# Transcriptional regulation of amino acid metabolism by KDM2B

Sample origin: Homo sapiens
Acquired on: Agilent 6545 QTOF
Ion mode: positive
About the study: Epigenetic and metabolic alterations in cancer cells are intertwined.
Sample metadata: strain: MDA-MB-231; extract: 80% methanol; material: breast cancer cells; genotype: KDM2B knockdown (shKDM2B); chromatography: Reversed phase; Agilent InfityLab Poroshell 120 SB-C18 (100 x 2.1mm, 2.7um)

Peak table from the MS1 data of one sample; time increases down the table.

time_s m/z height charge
1094 529.466 1.1e6 -
1094 696.703 9.4e5 -
1094 199.044 4.6e5 -
1094 127.072 4.2e5 -
1094 473.457 3.1e5 -
1094 169.133 2.8e5 -
1094 482.436 2.1e5 -
1095 101.096 1.5e6 -
1095 324.307 1.3e6 -
1095 412.250 1.2e6 1
1095 586.510 8.3e5 -
1095 708.595 8.1e5 -
1095 677.538 5.4e5 -
1095 97.730 3.8e5 -
1095 231.213 2.0e5 -
1095 256.263 1.8e5 -
1095 515.413 1.1e6 -
1095 339.345 9.4e5 -
1095 452.425 9.3e5 -
1095 619.458 4.4e5 -
1095 229.055 4.3e5 -
1095 417.228 4.2e5 -
1095 537.393 3.7e5 -
1095 205.161 3.5e5 -
1095 639.538 3.5e5 -
1095 461.362 3.4e5 -
1095 925.860 2.3e5 -
1095 313.143 2.2e5 -
1096 445.425 5.4e5 -
1096 355.250 4.1e5 -
1096 196.002 3.3e5 -
1096 111.080 2.6e5 -
1096 131.088 1.9e5 -
1097 668.532 8.1e5 -
1097 468.466 4.2e5 -
1097 323.206 3.6e5 -
1097 313.272 3.1e5 -
1097 605.442 7.4e5 -
1097 215.182 5.0e5 -
1097 628.468 3.0e5 -
1098 931.932 5.7e5 -
1098 358.240 3.0e5 -
1098 572.485 2.9e5 -
1098 97.065 2.9e5 -
1098 1063.915 2.6e5 -
1098 629.389 2.0e5 -
1099 616.416 6.2e5 -
1099 582.592 3.6e5 -
1099 926.864 3.1e5 -
1099 364.276 3.1e5 -
1099 841.845 3.0e5 -
1099 283.262 5.4e5 -
1100 492.405 4.1e5 -
1100 196.013 2.0e5 -
1100 265.252 1.9e5 -
1101 89.116 5.0e5 -
1101 134.035 2.7e5 -
1101 426.384 1.7e5 -
1102 464.372 9.9e5 -
1102 442.453 5.8e5 -
1102 587.399 3.0e5 -
1102 405.299 2.9e5 -
1102 441.297 2.5e5 -
1102 280.210 2.4e5 -
1102 564.426 1.5e6 1
1102 401.380 9.5e5 -
1102 415.422 3.0e5 -
1102 639.538 1.8e5 -
1102 334.185 1.7e5 -
1103 285.242 1.9e5 -
1104 339.335 8.2e5 -
1104 177.007 6.8e5 -
1104 373.377 5.7e5 -
1104 615.412 1.2e6 -
1104 89.079 4.5e5 -
1104 421.322 3.8e5 -
1104 143.959 2.3e5 -
1104 313.292 2.1e5 -
1105 135.032 7.6e5 -
1105 592.495 4.3e5 -
1105 308.294 3.4e5 -
1105 241.226 1.9e5 -
1105 933.795 1.9e5 -
1106 569.416 2.3e5 -
1106 534.472 2.2e5 -
1106 209.033 2.0e5 -
1106 234.133 1.8e5 -
1106 346.320 1.7e5 -
1106 168.980 8.1e5 -
1106 496.420 2.5e5 -
1106 167.982 2.2e5 -
1106 376.340 1.7e5 -
1107 368.388 3.0e5 -
1107 162.005 2.1e5 -
1107 230.174 2.0e5 -
1108 199.180 7.5e5 -
1108 139.123 2.8e5 -
1108 200.164 2.1e5 -
1108 493.406 1.8e5 -
1108 281.247 1.7e5 -
